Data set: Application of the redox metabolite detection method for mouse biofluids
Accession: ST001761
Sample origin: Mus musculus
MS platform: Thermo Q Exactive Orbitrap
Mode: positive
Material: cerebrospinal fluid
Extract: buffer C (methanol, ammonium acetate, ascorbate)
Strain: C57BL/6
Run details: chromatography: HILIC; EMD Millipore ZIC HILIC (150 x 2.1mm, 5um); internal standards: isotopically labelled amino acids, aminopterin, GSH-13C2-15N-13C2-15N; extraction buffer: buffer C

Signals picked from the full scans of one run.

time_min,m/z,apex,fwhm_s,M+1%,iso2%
0.17,74.114,1.9e5,6,-,-
0.32,135.101,5.4e5,6,-,-
0.44,102.128,1.3e6,14,-,-
0.49,74.114,1.9e5,6,-,-
0.52,74.096,6.2e7,26,0,-
0.52,139.123,1.5e6,24,-,-
0.54,130.159,2.4e6,14,-,-
0.54,74.113,1.6e5,21,-,-
0.64,114.091,8.2e5,23,-,-
0.89,74.096,4.8e7,14,0,-
1.09,130.159,3.8e6,33,-,-
1.19,74.096,3.6e7,12,-,-
1.19,130.159,3.8e6,14,-,-
1.19,114.091,7.5e5,20,-,-
1.19,931.850,1.5e5,134,-,-
1.45,74.096,3.2e7,20,-,-
1.45,130.159,2.8e6,20,-,-
1.60,114.091,7.1e5,20,-,-
1.62,74.096,2.5e7,6,-,-
1.75,74.096,2.4e7,17,-,-
1.82,237.196,2.9e5,98,-,-
1.87,611.183,1.5e5,20,55,22
1.90,536.165,3.7e5,27,44,29
1.90,610.183,2.3e5,23,-,-
1.90,684.201,1.5e5,29,57,38
1.92,449.348,3.4e6,12,27,4
1.92,393.285,2.2e6,14,22,3
1.92,421.317,1.5e6,14,25,3
1.92,376.259,8.2e5,12,21,-
1.95,304.175,6.1e5,11,16,-
1.95,332.206,4.5e5,11,13,-
1.97,74.096,1.9e7,5,0,-
2.05,74.096,2.2e7,19,0,-
2.05,191.164,9.4e5,11,9,-
2.07,228.195,3.9e5,25,-,-
2.10,125.015,1.9e6,6,8,46
2.10,236.149,1.6e5,10,-,-
2.10,387.129,1.5e5,9,-,-
2.12,114.091,7.9e5,17,-,-
2.12,113.060,4.7e5,18,10,-
2.12,219.122,2.7e5,9,-,-
2.12,264.180,2.5e5,9,-,-
2.15,238.195,2.3e5,15,-,-
2.17,220.088,1.1e6,10,12,25
2.17,365.300,2.1e5,15,-,-
2.17,152.026,1.8e5,9,-,-
2.17,239.112,1.5e5,7,-,-
2.20,238.099,2.1e8,13,14,32
2.20,125.015,4.1e6,13,8,-
2.20,240.083,4.0e5,10,-,-
2.20,240.085,2.8e5,12,-,-
2.20,235.090,2.4e5,15,-,-
2.20,163.031,2.4e5,15,-,-
2.20,241.094,2.3e5,15,-,-
2.20,189.046,1.9e5,16,-,-
2.20,115.054,1.8e5,10,-,-
2.22,226.180,6.0e5,10,18,-
2.22,244.190,4.6e5,10,18,-
2.22,166.042,2.0e5,18,-,-
2.22,165.046,1.4e5,13,-,-
2.25,289.248,2.5e5,10,-,-
2.27,432.279,1.6e5,7,-,-
2.27,115.054,1.5e5,6,-,-
2.30,224.083,4.0e7,10,14,32
2.30,207.057,7.6e6,15,13,32
2.30,254.094,3.7e6,18,14,33
2.30,179.062,2.1e6,16,12,27
2.30,388.253,2.7e5,9,-,-
2.30,222.068,1.7e5,10,-,-
2.30,225.081,1.5e5,12,-,-
2.32,74.096,1.7e7,12,-,-
2.32,206.073,2.1e5,10,-,-
2.35,128.953,3.6e5,8,-,-
2.35,212.164,1.5e5,10,-,-
2.37,135.101,3.0e6,9,9,-
2.37,89.060,2.9e5,9,-,-
2.37,344.227,2.9e5,9,-,-
2.37,152.128,2.5e5,9,-,-
2.37,73.065,2.0e5,9,-,-
2.37,156.138,1.8e5,10,-,-
2.37,117.091,1.5e5,12,-,-
2.40,74.096,1.9e7,6,-,-
2.42,300.201,4.6e5,8,-,-
2.42,283.174,2.8e5,6,-,-
2.42,328.232,2.6e5,6,-,-
2.42,347.084,1.8e5,9,-,-
2.45,238.082,7.6e6,8,9,-
2.45,192.159,4.7e6,8,10,-
2.45,325.102,4.2e6,8,14,2
2.45,343.113,1.3e6,9,15,-
2.45,151.086,4.8e5,8,-,-
2.45,370.160,2.9e5,6,21,-
2.45,235.099,2.6e5,12,-,-
2.45,220.071,2.4e5,8,17,-
2.47,239.066,4.9e7,6,11,1
2.47,149.071,2.3e6,8,7,-
2.47,195.076,1.5e6,6,9,-
2.47,283.029,1.0e6,17,12,-
2.47,133.076,6.0e5,6,-,-
2.47,284.206,5.7e5,11,-,-
2.47,256.175,4.7e5,6,-,-
2.47,211.045,4.7e5,15,14,-
2.47,177.066,4.2e5,6,-,-
2.47,543.071,4.0e5,12,25,-
2.47,396.131,3.9e5,6,-,-
2.47,240.063,3.1e5,6,-,-
2.47,284.196,2.8e5,35,19,-
2.47,261.047,1.9e5,9,-,-
2.47,309.253,1.9e5,15,-,-
2.47,120.068,1.7e5,6,-,-
2.47,299.003,1.5e5,12,-,-
2.47,121.076,1.5e5,8,-,-
2.47,803.110,1.4e5,9,-,-
2.50,137.071,1.7e5,12,-,-
2.52,74.096,1.8e7,11,-,-
2.52,295.120,5.2e5,15,17,30
2.57,240.078,4.1e6,15,13,32
2.60,195.123,2.8e6,14,9,-
2.60,240.180,4.3e5,14,10,-
2.60,237.105,2.5e5,20,-,-
2.62,221.110,1.2e7,20,12,5
2.62,114.091,9.0e5,194,-,-
2.62,212.149,1.5e5,14,-,-
2.65,279.096,1.8e5,14,-,-
2.67,74.096,1.6e7,14,-,-
2.67,167.081,5.7e6,14,8,-
2.72,169.097,7.0e5,14,8,-
2.77,281.222,1.9e5,20,-,-
2.80,151.096,1.7e6,6,-,-
2.83,257.076,1.1e6,20,11,-
2.88,170.045,2.7e6,17,7,-
2.88,151.096,2.2e6,8,6,-
2.88,188.055,1.5e6,21,7,-
2.88,251.123,1.4e6,18,8,-
2.88,168.123,5.4e5,14,9,-
2.88,196.154,1.9e5,14,-,-
2.88,110.024,1.7e5,15,-,-
2.90,74.096,1.2e7,8,-,-
2.95,228.048,3.0e5,18,-,-
3.00,206.066,6.2e5,14,8,-
3.08,166.097,5.1e5,20,10,-
3.10,102.055,2.1e6,12,5,-
3.13,256.092,3.1e6,15,9,1
3.13,253.191,8.3e5,17,14,-
3.13,144.982,6.1e5,62,5,49
3.13,278.074,3.4e5,15,11,-
3.15,155.081,6.7e5,27,8,-
3.18,74.096,1.2e7,6,-,-
3.23,123.055,7.8e5,14,7,-
3.23,200.055,3.3e5,15,-,-
3.25,153.066,5.7e5,15,8,-
3.25,154.050,1.4e5,14,-,-
3.28,128.953,3.3e5,63,-,-
3.35,313.102,2.4e5,18,20,-
3.38,128.071,1.6e5,15,-,-
3.45,414.114,3.7e5,17,17,-
3.50,232.081,1.6e5,23,-,-
3.53,288.119,3.7e5,18,13,-
3.53,121.040,3.6e5,17,-,-
3.53,139.050,3.1e5,18,-,-
3.63,239.175,1.5e6,21,17,-
3.63,207.074,4.4e5,15,10,-
3.63,271.074,1.7e5,20,-,-
3.65,101.071,1.8e5,27,-,-
3.68,74.096,9.7e6,12,-,-
3.68,185.092,4.3e6,20,9,1
3.68,297.108,1.8e5,18,-,-
3.73,154.061,1.5e5,18,-,-
3.81,127.087,4.8e6,17,6,-
3.81,113.071,1.3e6,17,5,-
3.81,359.108,3.6e5,21,17,-
3.81,109.076,2.4e5,20,-,-
3.81,203.102,2.3e5,20,-,-
3.81,95.060,1.8e5,15,-,-
3.83,131.034,2.2e5,15,-,-
3.83,295.032,1.6e5,21,-,-
3.83,195.076,1.5e5,32,-,-
3.88,279.058,3.7e6,21,10,1
3.88,229.056,1.9e5,30,-,-
3.88,579.092,1.7e5,23,21,-
3.91,257.076,2.1e7,23,11,1
3.93,118.123,2.6e5,17,-,-
3.96,301.040,6.7e5,30,10,-
3.96,415.098,5.3e5,23,20,-
3.96,213.087,4.4e5,29,-,-
3.96,150.112,4.3e5,18,-,-
4.08,343.113,2.6e6,24,14,2
4.08,230.066,6.4e5,20,10,-
4.08,155.045,1.6e5,33,-,-
4.11,365.095,5.0e5,21,16,-
4.13,268.104,8.2e6,21,10,1
4.16,136.062,3.4e5,44,-,-
4.23,180.087,3.4e5,32,-,-
4.31,157.097,1.9e5,20,-,-
4.33,220.118,3.2e6,27,10,1
4.33,162.998,1.7e5,23,-,-
4.38,242.099,1.6e5,27,-,-
4.41,436.342,2.9e5,413,-,-
4.43,130.050,6.8e5,20,6,-
4.46,143.081,1.2e6,20,7,-
